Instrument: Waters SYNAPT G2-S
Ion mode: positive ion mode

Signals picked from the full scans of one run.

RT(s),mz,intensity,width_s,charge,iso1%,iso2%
859,843.584,5.1e3,56,-,-,-
859,155.010,4.1e3,48,-,-,-
859,425.324,3.6e3,42,-,-,-
859,797.559,3.5e3,30,-,-,-
859,756.629,3.1e3,51,-,-,-
859,815.567,2.8e3,21,-,-,-
859,777.589,2.6e3,21,-,-,-
859,288.239,2.5e3,39,-,-,-
859,845.717,2.5e3,51,-,-,-
859,608.492,1.7e3,35,-,-,-
864,133.086,7.2e3,34,-,-,-
864,221.137,6.5e3,21,-,-,-
864,177.111,6.5e3,30,-,-,-
864,826.592,5.7e3,44,-,-,-
864,589.480,3.5e3,60,-,-,-
864,712.604,3.3e3,46,-,-,-
864,840.555,2.8e3,16,-,-,-
864,465.235,2.4e3,26,-,-,-
864,831.637,2.4e3,46,-,-,-
864,773.541,2.2e3,42,-,-,-
868,601.248,9.0e3,21,-,-,-
868,281.050,6.9e3,26,-,-,-
868,311.236,5.9e3,25,-,-,-
868,293.225,5.4e3,21,-,-,-
868,617.222,5.0e3,17,-,-,-
868,608.386,4.4e3,39,-,-,-
868,744.471,4.0e3,34,-,-,-
868,203.179,2.7e3,60,-,-,-
868,561.278,2.2e3,47,-,-,-
872,842.577,8.4e3,51,-,-,-
872,793.474,7.3e3,34,1,73,-
872,809.445,3.6e3,37,-,-,-
872,792.592,3.3e3,47,-,-,-
877,590.355,7.7e3,64,1,48,-
877,419.233,5.1e3,39,-,-,-
877,475.295,4.8e3,30,-,-,-
877,816.575,4.3e3,82,1,69,-
881,619.284,9.8e3,39,1,34,-
881,731.411,9.0e3,12,-,-,-
881,483.361,7.6e3,14,-,-,-
881,363.171,5.0e3,30,-,-,-
881,555.268,2.9e3,18,-,-,-
881,783.262,1.9e3,18,-,-,-
886,790.564,9.4e3,60,1,73,-
886,456.216,9.4e3,18,-,-,-
886,783.520,7.6e3,39,1,68,-
886,783.615,7.2e3,30,-,-,-
886,782.759,6.1e3,26,1,52,-
886,783.959,6.0e3,21,-,-,-
886,309.221,5.2e3,18,-,-,-
886,478.198,4.6e3,18,-,-,-
886,782.904,3.6e3,35,2,55,-
886,784.305,2.9e3,21,3,89,-
886,784.230,2.1e3,34,-,-,-
889,783.908,4.0e3,30,3,73,-
889,783.872,3.6e3,25,3,92,-
889,784.011,3.6e3,39,3,87,-
889,784.279,2.5e3,21,-,-,-
894,796.582,5.0e3,60,1,44,-
894,547.240,4.1e3,16,-,-,-
894,801.494,3.6e3,39,-,-,-
894,784.182,3.5e3,30,3,149,-
894,847.602,3.0e3,56,-,-,-
894,808.701,2.8e3,18,-,-,-
894,670.557,2.2e3,53,-,-,-
898,787.466,7.5e3,30,1,45,24
898,357.145,5.8e3,34,-,-,-
898,783.489,5.3e3,30,2,70,-
898,723.488,5.2e3,51,-,-,-
898,721.502,4.7e3,16,-,-,-
898,824.573,4.1e3,44,-,-,-
898,388.250,3.9e3,16,-,-,-
898,783.446,3.8e3,39,-,-,-
898,553.249,3.6e3,16,-,-,-
898,635.520,3.5e3,34,-,-,-
898,581.283,3.5e3,35,-,-,-
898,373.119,2.8e3,21,-,-,-
898,809.499,2.8e3,56,-,-,-
898,552.503,2.3e3,85,-,-,-
898,565.515,1.7e3,78,-,-,-
902,842.562,8.5e3,46,1,51,-
902,708.509,7.8e3,18,-,-,-
902,783.463,3.1e3,42,-,-,-
902,801.536,2.5e3,60,-,-,-
902,808.475,2.2e3,34,-,-,-
907,784.500,5.9e3,51,-,-,-
907,782.473,4.9e3,48,-,-,-
907,802.473,4.6e3,39,-,-,-
907,846.598,3.4e3,42,-,-,-
907,773.554,3.3e3,34,-,-,-
907,783.645,2.4e3,39,-,-,-
907,772.561,2.4e3,34,-,-,-
907,823.575,2.1e3,60,-,-,-
911,838.554,9.8e3,69,1,48,-
911,714.502,9.2e3,23,-,-,-
911,579.531,2.8e3,90,-,-,-
911,740.459,2.7e3,25,-,-,-
911,837.604,2.7e3,21,-,-,-
911,793.502,2.6e3,30,-,-,-
911,789.511,2.3e3,26,-,-,-
916,830.505,8.5e3,30,-,-,-
916,815.549,6.6e3,37,-,-,-
916,251.664,6.2e3,14,-,-,-
916,229.651,5.3e3,18,-,-,-
916,754.472,5.0e3,18,-,-,-
916,840.574,4.8e3,56,1,48,-
916,649.513,4.6e3,21,-,-,-
916,698.589,4.0e3,108,1,57,-
916,684.571,2.8e3,39,-,-,-
916,603.531,2.6e3,39,-,-,-
916,719.532,2.6e3,25,-,-,-
916,828.498,2.4e3,34,-,-,-
919,704.573,7.2e3,42,-,-,-
919,785.449,5.9e3,39,1,42,54
919,844.598,5.6e3,39,1,57,-
919,499.152,4.5e3,30,-,-,-
919,841.491,4.4e3,56,-,-,-
919,719.516,3.5e3,21,-,-,-
919,815.525,3.0e3,23,-,-,-
919,812.512,2.4e3,42,-,-,-
919,124.087,2.3e3,77,-,-,-
924,704.516,6.8e3,21,-,-,-
924,706.534,6.7e3,21,-,-,-
924,230.247,5.6e3,106,-,-,-
924,841.498,5.5e3,39,-,-,-
924,441.295,5.1e3,30,-,-,-
924,800.525,5.0e3,26,-,-,-
924,387.285,3.2e3,86,-,-,-
924,619.467,2.3e3,47,-,-,-
928,743.459,1.0e4,46,1,42,-
928,759.431,9.6e3,21,1,40,-
928,723.539,3.5e3,34,-,-,-
928,669.296,3.1e3,21,-,-,-
928,645.482,2.7e3,21,-,-,-
928,311.236,1.9e3,26,-,-,-
932,463.218,1.0e4,12,-,-,-
932,619.281,8.7e3,21,-,-,-
932,808.500,7.7e3,34,1,50,-
932,465.233,7.7e3,16,-,-,-
932,507.267,7.4e3,21,-,-,-
932,441.237,7.1e3,17,-,-,-
932,836.529,6.9e3,26,1,65,-
932,725.553,6.6e3,30,1,43,-
932,701.555,5.8e3,25,-,-,-
932,830.490,5.4e3,35,-,-,-
932,587.294,5.3e3,21,-,-,-
932,335.072,4.8e3,21,-,-,-
932,735.431,3.4e3,16,-,-,-
932,443.251,3.3e3,21,-,-,-
932,627.530,2.8e3,26,-,-,-
932,840.486,2.2e3,21,-,-,-
932,459.247,1.9e3,21,-,-,-
932,838.569,1.8e3,30,-,-,-
937,287.236,9.9e3,21,-,-,-
937,155.011,9.5e3,25,-,-,-
937,520.262,9.1e3,14,1,34,-
937,546.350,8.7e3,21,-,-,-
937,317.062,7.9e3,21,-,-,-
937,393.239,6.7e3,21,-,-,-
937,568.262,5.0e3,17,-,-,-
937,421.269,5.0e3,21,-,-,-
937,667.312,4.8e3,17,-,-,-
937,651.530,4.2e3,26,-,-,-
937,562.323,4.1e3,17,-,-,-
937,719.459,3.6e3,17,-,-,-
937,433.230,3.5e3,21,-,-,-
937,561.279,3.4e3,16,-,-,-
937,118.087,3.1e3,17,-,-,-
937,464.384,3.0e3,21,-,-,-
937,621.334,2.9e3,17,-,-,-
937,265.251,2.6e3,17,-,-,-
940,106.050,7.4e3,17,-,-,-
940,645.330,7.2e3,21,-,-,-
940,592.260,4.7e3,17,1,44,-
945,462.265,2.8e3,30,-,-,-
949,475.279,9.4e3,17,-,-,-
949,533.282,8.4e3,17,-,-,-
954,839.243,4.6e3,21,-,-,-
954,806.391,4.0e3,26,-,-,-
958,808.642,9.4e3,21,-,-,-
958,814.598,9.0e3,12,-,-,-
958,827.007,8.2e3,17,-,-,-
958,792.472,7.3e3,21,-,-,-
958,808.835,7.1e3,26,-,-,-
958,813.199,7.1e3,17,-,-,-
958,827.882,7.1e3,26,-,-,-
958,770.233,6.9e3,24,-,-,-
958,808.597,6.8e3,16,2,105,-
958,763.315,6.3e3,12,-,-,-
958,839.652,6.2e3,17,-,-,-
958,770.317,5.8e3,21,-,-,-
958,808.541,5.4e3,21,-,-,-
958,825.530,4.1e3,21,-,-,-
958,810.509,3.3e3,52,-,-,-
962,246.861,8.8e3,30,-,-,-
962,808.991,7.4e3,21,-,-,-
962,839.500,7.2e3,26,-,-,-
962,827.833,7.2e3,21,-,-,-
962,837.755,3.6e3,29,-,-,-
962,141.959,3.3e3,25,-,-,-
